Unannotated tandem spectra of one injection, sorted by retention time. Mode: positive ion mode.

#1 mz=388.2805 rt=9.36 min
strong (>30%): 388.281
medium (5-30%): 386.267 386.072 347.259 328.999 324.911 323.209 309.090 291.126 276.052 264.085 226.952 218.876 198.080 193.032 183.081 175.951 116.938

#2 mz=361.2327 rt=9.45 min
strong (>30%): 361.234
medium (5-30%): 359.222 341.170 336.875 318.223 301.216 300.170 299.040 292.904 286.310 286.145 222.907 217.139 212.156 200.031 158.961 133.064 127.111

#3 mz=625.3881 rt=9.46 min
strong (>30%): 622.027
medium (5-30%): 625.388 623.029 558.016 541.009 540.007 478.975 477.992 413.963 332.953 331.951
weak (<5%): 562.900 475.991 415.976 413.974 350.944 250.916 248.978

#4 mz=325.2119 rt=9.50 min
strong (>30%): 325.213
medium (5-30%): 305.156 301.054 300.971 299.891 286.304 285.274 285.133 282.953 277.090 270.924 242.919 237.077 224.095 221.090 198.947 189.120 138.903

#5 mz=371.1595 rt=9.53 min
strong (>30%): 371.164
medium (5-30%): 369.348 347.213 346.206 335.293 328.191 314.223 310.986 282.919 281.148 228.192 225.204 206.942 191.145 189.163 184.166 181.150 119.003

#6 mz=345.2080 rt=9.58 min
strong (>30%): 163.075 105.033
medium (5-30%): 343.225 164.079
weak (<5%): 328.216 327.196 321.069 291.938 283.911 278.887 267.235 245.080 226.892 200.054 187.146 106.036 104.982 62.002

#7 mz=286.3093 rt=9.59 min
strong (>30%): 286.309
medium (5-30%): 284.295 280.958 271.242 263.038 244.102 242.984 218.014 215.027 201.156 192.954 189.161 187.140 185.126 173.159 164.091 149.097 141.065

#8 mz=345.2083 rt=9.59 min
strong (>30%): 163.074 105.033
medium (5-30%): 343.221 164.078 106.037
weak (<5%): 329.195 327.201 305.097 280.938 273.245 223.074 204.891 198.916 188.917 165.076 160.988 135.039 111.080

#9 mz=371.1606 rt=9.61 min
strong (>30%): 371.161
medium (5-30%): 352.322 348.005 344.069 335.294 328.205 288.068 252.229 243.938 215.167 214.176 194.897 160.995 151.148 123.113 123.082 116.070 95.086

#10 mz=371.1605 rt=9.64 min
strong (>30%): 371.160
medium (5-30%): 353.321 346.210 336.292 335.290 327.197 318.294 317.050 298.989 289.952 279.230 273.107 201.145 193.153 172.071 167.996 159.984 91.054

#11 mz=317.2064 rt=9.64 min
strong (>30%): 317.208
medium (5-30%): 315.200 300.909 297.271 293.096 288.115 283.201 276.949 230.888 222.112 212.162 211.044 172.090 167.018 154.015 146.971 146.880 133.104

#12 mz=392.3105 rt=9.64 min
strong (>30%): 392.310 349.180
medium (5-30%): 390.256 364.043 351.414 351.179 350.174 349.027 347.048 337.852 291.157 264.911 262.132 250.963 248.918 229.969 220.014 169.012

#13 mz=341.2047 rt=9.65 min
strong (>30%): 163.075 105.033
medium (5-30%): 312.216 293.188 254.027 164.077 154.089
weak (<5%): 339.342 339.196 317.907 286.135 274.141 271.114 255.101 214.922 179.910 113.018 106.036

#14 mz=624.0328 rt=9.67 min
strong (>30%): 622.029
medium (5-30%): 558.012 540.009 477.994 475.995 455.992 393.968
weak (<5%): 624.031 541.005 495.998 415.971 413.976 365.136 351.954 290.924 289.940 288.934 245.934

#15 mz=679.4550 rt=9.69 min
strong (>30%): 679.457 365.134
medium (5-30%): 649.913 646.321 606.839 573.916 504.675 456.024 392.318 390.263 366.149 365.194 364.985 348.818 339.162 337.201 334.902 288.930

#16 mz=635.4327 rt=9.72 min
strong (>30%): 635.433 365.134
medium (5-30%): 610.886 589.815 540.933 414.878 408.321 400.935 366.163 341.205 340.156 339.151 332.833 291.143 263.103 252.902 250.960 249.153

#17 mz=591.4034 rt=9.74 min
strong (>30%): 591.408
medium (5-30%): 569.338 553.742 544.652 531.302 522.081 504.902 504.237 453.906 427.240 415.913 383.121 354.881 338.174 291.248 287.190 282.913 235.126

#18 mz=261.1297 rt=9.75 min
strong (>30%): 261.132
medium (5-30%): 259.288 258.283 231.102 223.053 217.072 203.137 202.168 190.873 140.919 139.058
weak (<5%): 238.944 235.086 220.809

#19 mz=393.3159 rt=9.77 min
strong (>30%): 393.318 391.304 327.218
medium (5-30%): 353.166 342.189 341.185 327.247 325.094 300.367 293.208 276.995 250.179 223.139 195.105 178.051 136.922 133.060 108.090

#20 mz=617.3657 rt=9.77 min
strong (>30%): 617.367 615.198 599.230 581.018 563.390 540.836 540.009 534.160 447.800 365.133 324.897 308.971 267.118 230.954 228.980 215.123 202.868 161.112

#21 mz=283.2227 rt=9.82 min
strong (>30%): 283.224
medium (5-30%): 267.111 263.226 246.225 240.904 239.156 223.110 198.153 193.043 191.175 189.037 175.109 163.151 161.129 147.115 135.117 112.119 93.071

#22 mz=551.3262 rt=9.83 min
strong (>30%): 551.327
medium (5-30%): 520.749 513.147 510.490 505.319 488.690 469.206 467.216 458.399 311.197 305.170 303.150 284.945 279.146 275.114 183.087 155.096 134.998

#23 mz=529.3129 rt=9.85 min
strong (>30%): 529.315
medium (5-30%): 527.268 505.797 499.493 488.144 437.182 433.512 433.242 413.271 365.145 362.953 362.446 341.152 334.931 327.218 221.140 163.116 121.061

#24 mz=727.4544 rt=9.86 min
strong (>30%): 727.455
medium (5-30%): 711.926 589.554 558.755 551.847 541.998 501.287 491.254 459.703 430.769 385.266 364.255 280.917 233.919 226.952 220.823 203.063 137.054

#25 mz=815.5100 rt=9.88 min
strong (>30%): 815.509
medium (5-30%): 813.660 770.963 768.892 754.845 735.408 732.722 615.128 499.866 496.876 414.862 320.257 286.961 279.003 217.048 184.073 163.108 149.952

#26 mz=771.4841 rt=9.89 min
strong (>30%): 771.487
medium (5-30%): 727.350 726.073 699.633 674.350 673.559 642.047 580.591 451.183 438.907 435.208 372.936 371.205 347.181 314.936 284.209 222.919 214.916

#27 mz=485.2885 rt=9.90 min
strong (>30%): 485.290
medium (5-30%): 482.784 450.372 444.068 430.079 424.189 419.851 411.993 405.347 384.755 383.156 373.117 365.160 308.122 275.157 227.114 177.112 147.029

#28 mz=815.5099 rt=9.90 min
strong (>30%): 815.513
medium (5-30%): 813.672 679.830 634.034 616.032 427.067 337.281 195.169 192.040 184.074 125.001
weak (<5%): 713.701 613.644 551.726 518.005 390.299 297.154 181.097

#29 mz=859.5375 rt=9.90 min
strong (>30%): 859.537
medium (5-30%): 843.129 842.014 815.135 783.263 774.598 760.752 719.658 704.432 575.853 563.881 505.874 437.774 431.943 407.827 279.771 240.185 184.068

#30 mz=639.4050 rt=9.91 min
strong (>30%): 639.405
medium (5-30%): 637.486 552.825 530.257 521.258 467.008 460.135 403.814 387.140 378.875 365.133 336.927 336.131 317.123 265.044 259.109 245.142 100.072

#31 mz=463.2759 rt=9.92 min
strong (>30%): 463.274
medium (5-30%): 461.290 460.758 460.262 440.840 419.232 414.870 379.716 363.174 331.179 330.137 299.953 290.875 288.166 265.971 195.078 173.083 135.088

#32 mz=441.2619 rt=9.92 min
strong (>30%): 441.261
medium (5-30%): 439.746 439.253 438.253 430.777 416.152 387.116 381.238 357.213 326.890 309.199 304.003 279.073 251.076 246.103 238.959 233.066 128.154

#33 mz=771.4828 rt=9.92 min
strong (>30%): 771.486
medium (5-30%): 717.065 350.128
weak (<5%): 769.245 742.929 742.869 732.394 570.954 569.296 567.858 556.246 483.219 474.032 463.111 287.150 223.044 220.930 135.005

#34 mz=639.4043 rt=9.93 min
strong (>30%): 639.406
medium (5-30%): 637.351 581.123 548.244 531.206 513.264 488.795 399.021 393.332 391.211 359.210 336.134 326.876 291.190 288.916 258.117 242.891 119.087

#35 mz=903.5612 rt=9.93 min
strong (>30%): 903.561
medium (5-30%): 882.564 874.936 856.857 801.961 782.227 713.228 698.092 695.922 655.098 635.413 591.886 468.816 466.204 428.294 362.931 276.932 270.977

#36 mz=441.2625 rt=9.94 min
strong (>30%): 441.264
medium (5-30%): 438.256 391.190
weak (<5%): 439.220 439.137 413.445 412.486 397.238 380.877 356.157 342.900 287.143 284.062 271.144 246.015 214.913 214.119 151.070

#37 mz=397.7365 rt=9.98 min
strong (>30%): 397.738
medium (5-30%): 395.281 391.190 377.985 376.999 367.980 358.901 345.940 342.204 334.218 292.102 278.013 262.929 258.203 188.917 184.077 115.957 111.080

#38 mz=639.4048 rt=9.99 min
strong (>30%): 639.408
medium (5-30%): 553.299
weak (<5%): 637.436 636.331 622.049 591.199 523.942 391.188 376.203 375.203 373.213 324.237 319.196 287.150 243.126 226.967 166.091 134.998

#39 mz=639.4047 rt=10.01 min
strong (>30%): 639.406
weak (<5%): 637.721 633.663 553.299 459.320 338.115 328.235 327.223 324.875 314.220 305.118 271.152 265.277 227.117 214.135 200.105 160.988 156.076

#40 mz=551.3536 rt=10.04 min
strong (>30%): 551.356
medium (5-30%): 548.696 271.152 171.068
weak (<5%): 498.866 488.835 465.231 410.952 397.170 353.327 332.938 328.966 243.115 215.091 188.059 186.083 157.128 127.032

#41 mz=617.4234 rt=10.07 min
strong (>30%): 617.433 573.407 540.008 491.280 393.961 327.224 291.234 177.109 121.064
medium (5-30%): 557.153 403.246 379.286 352.314 316.125 223.154 198.930 165.091 136.006

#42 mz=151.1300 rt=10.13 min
strong (>30%): 151.131 135.104 134.096
medium (5-30%): 148.110 136.107 120.080
weak (<5%): 149.116 137.109 123.097 122.060 121.089 119.085 116.060 108.075 107.072 106.063 93.063 90.978

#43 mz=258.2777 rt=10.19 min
strong (>30%): 258.275 256.256 240.139 239.116 224.011 220.026 216.911 214.120 184.093 173.125 157.969 149.044 143.079 125.893 95.084
medium (5-30%): 212.855 133.051 128.982

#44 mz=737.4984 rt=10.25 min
strong (>30%): 737.499
medium (5-30%): 688.074 676.704 673.989 655.639 654.284 643.985 623.156 619.035 601.908 550.889 550.137 477.831 453.262 357.157 335.066 305.101 274.131

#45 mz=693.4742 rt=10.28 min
strong (>30%): 693.471
medium (5-30%): 690.429 684.648 672.414 668.368 644.889 637.069 557.349 550.539 512.164 493.718 424.911 392.322 392.295 362.760 353.016 320.845 204.885

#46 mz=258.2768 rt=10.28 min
strong (>30%): 258.278 236.085 214.913 186.077 156.891 136.122 133.053
medium (5-30%): 240.994 235.019 131.109

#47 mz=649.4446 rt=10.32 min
strong (>30%): 649.447
medium (5-30%): 619.119 601.800 585.117 556.119 515.932 447.918 385.177 378.213 362.226 355.185 345.119 338.173 327.236 270.980 226.949 225.073 137.129

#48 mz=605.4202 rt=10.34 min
strong (>30%): 605.424
medium (5-30%): 602.216 579.153 542.003 502.852 478.941 451.848 434.200 409.831 408.844 369.918 359.187 328.230 327.225 218.958 155.962 150.052
weak (<5%): 238.071

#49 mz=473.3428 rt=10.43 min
strong (>30%): 473.343
medium (5-30%): 464.319 448.992 448.861 442.262 431.740 419.203 409.859 367.831 342.874 300.805 260.880 167.868 167.008 161.001 150.967 135.007 119.083

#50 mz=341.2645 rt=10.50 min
strong (>30%): 341.265
medium (5-30%): 339.331 325.183 323.248 299.167 283.070 264.920 258.974 256.935 253.095 247.112 243.969 207.113 158.926 149.054 143.084 135.000 106.035

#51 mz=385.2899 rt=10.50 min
strong (>30%): 385.292
medium (5-30%): 383.171 367.224 365.144 348.926 343.224 327.227 325.211 299.233 296.893 283.874 276.879 273.117 242.123 227.186 187.108 163.152 144.987

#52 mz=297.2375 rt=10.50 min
strong (>30%): 297.239
medium (5-30%): 295.215 277.244 270.914 263.093 258.276 257.247 252.931 252.083 248.249 246.162 239.230 239.154 232.936 215.932 179.174 165.891 135.966

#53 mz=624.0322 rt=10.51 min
strong (>30%): 622.030
medium (5-30%): 540.006 477.987 475.995 455.987 393.972
weak (<5%): 624.033 558.014 541.009 457.982 413.980 374.960 352.944 351.961 331.952 289.945 267.935 125.988

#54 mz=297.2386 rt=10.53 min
strong (>30%): 297.239
medium (5-30%): 279.232 274.982 263.978 261.971 256.265 251.237 237.104 233.155 232.936 226.940 176.932 167.147 158.924 137.129 111.113
weak (<5%): 281.254 253.115

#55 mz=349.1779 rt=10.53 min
strong (>30%): 349.178
medium (5-30%): 347.107 335.284 331.882 331.252 329.161 327.690 297.075 292.261 272.929 264.266 243.124 238.897 194.118 165.111 158.929

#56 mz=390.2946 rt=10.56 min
strong (>30%): 390.296
medium (5-30%): 372.256 369.906 351.324 351.205 349.168 343.228 342.244 329.230 328.180 309.038 291.969 288.980 266.991 216.064 182.000 162.943 107.962

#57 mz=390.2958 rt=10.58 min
strong (>30%): 390.297
medium (5-30%): 374.152 371.278 362.290 360.217 346.399 330.245 329.236 328.999 322.244 321.176 308.999 291.897 281.168 281.144 233.067 199.894 187.969

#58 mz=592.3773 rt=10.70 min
strong (>30%): 592.373
medium (5-30%): 589.405 573.339 573.058 552.763 542.526 509.677 509.048 504.867 488.738 479.224 474.253 462.028 347.997 322.272 304.906 273.265 239.088

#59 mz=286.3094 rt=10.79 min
strong (>30%): 286.311
medium (5-30%): 284.283 280.951 269.230 262.916 259.246 248.886 244.239 227.201 219.105 196.972 191.175 190.960 175.150 171.106 121.026 113.134 111.124

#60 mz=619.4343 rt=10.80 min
strong (>30%): 619.441 558.022 540.007 477.992 475.993 415.971 413.978 393.968 349.966 331.948 287.947
medium (5-30%): 540.997 457.975 455.987 353.954 290.931 269.988 269.937

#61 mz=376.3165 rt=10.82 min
strong (>30%): 376.318
medium (5-30%): 374.225 320.025 299.199 291.109 285.116 260.893 255.059 246.887 178.937 175.922 174.955
weak (<5%): 337.164 293.903 246.934 220.939 189.035 150.970

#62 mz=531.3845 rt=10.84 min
strong (>30%): 531.388
medium (5-30%): 528.361 523.669 515.345 489.570 476.940 473.222 465.912 427.137 402.882 398.921 380.919 337.212 322.119 321.212 257.276 254.205 233.173

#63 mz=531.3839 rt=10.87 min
strong (>30%): 531.387
medium (5-30%): 504.818 495.276 485.238 479.010 444.940 425.218 368.873 349.238 337.149 316.107 298.933 290.939 267.033 255.190 223.029 135.002 95.049

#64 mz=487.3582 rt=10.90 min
strong (>30%): 487.357
medium (5-30%): 445.175 435.216 418.958 404.970 362.252 354.896 348.934 346.106 260.051 259.064 255.097 242.039 241.040 226.949 197.052 194.073 193.120

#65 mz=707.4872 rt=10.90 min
strong (>30%): 426.215 425.212 365.195
medium (5-30%): 707.479 629.736 576.952 563.552 540.327 447.900 428.232 383.199 367.192 362.923 328.147 327.139 281.138 184.072 135.002

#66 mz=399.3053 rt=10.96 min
strong (>30%): 399.309
medium (5-30%): 397.210 375.400 358.139 355.410 348.989 332.934 326.088 283.264 251.149 240.842 235.074 209.907 207.007 201.939 184.076 174.079 170.971

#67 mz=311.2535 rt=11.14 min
strong (>30%): 311.252
medium (5-30%): 309.204 309.139 308.122 295.109 281.004 267.857 241.077 215.918 200.860 171.036 165.955

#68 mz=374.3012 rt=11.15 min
strong (>30%): 374.301
medium (5-30%): 372.245 341.177 332.945 318.915 317.243 314.160 310.989 308.975 305.222 288.921 285.943 204.911 191.908 184.076 166.959 96.927

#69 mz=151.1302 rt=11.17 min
strong (>30%): 135.104 134.096
medium (5-30%): 151.130 136.108 120.080
weak (<5%): 149.119 122.096 117.059 115.054 107.074 106.065 91.056

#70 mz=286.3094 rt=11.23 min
strong (>30%): 286.310
medium (5-30%): 284.297 272.128 268.271 268.160 267.164 257.190 241.108 238.067 229.206 225.115 223.044 220.108 195.069 189.122 157.098 109.097

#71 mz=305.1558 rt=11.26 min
strong (>30%): 305.156
medium (5-30%): 303.232 303.194 285.177 282.966 269.890 266.165 258.853 257.229 243.214 180.966 179.950 147.114 145.100 135.000 130.952 91.054 62.030

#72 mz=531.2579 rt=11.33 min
strong (>30%): 531.260
medium (5-30%): 500.045 488.300 487.295 376.173 375.174
weak (<5%): 489.126 487.819 487.371 432.224 431.233 319.111 316.801 282.869 270.139 263.040 216.931 173.125

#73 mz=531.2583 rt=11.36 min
strong (>30%): 531.262
medium (5-30%): 488.299 487.293 433.247 432.228 431.239 375.168 319.110 263.047
weak (<5%): 517.199 505.596 463.072 460.874 427.467 386.811 376.171 320.111 226.937

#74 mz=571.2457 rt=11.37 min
strong (>30%): 532.263 531.259
medium (5-30%): 571.246 561.263 550.273 544.257 543.256 533.277 525.240 509.279 505.816 505.001 461.169 389.249 346.881 319.118 149.093 117.089

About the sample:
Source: Streptococcus mitis
Acquired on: maXis
Material: biofilm extract
Data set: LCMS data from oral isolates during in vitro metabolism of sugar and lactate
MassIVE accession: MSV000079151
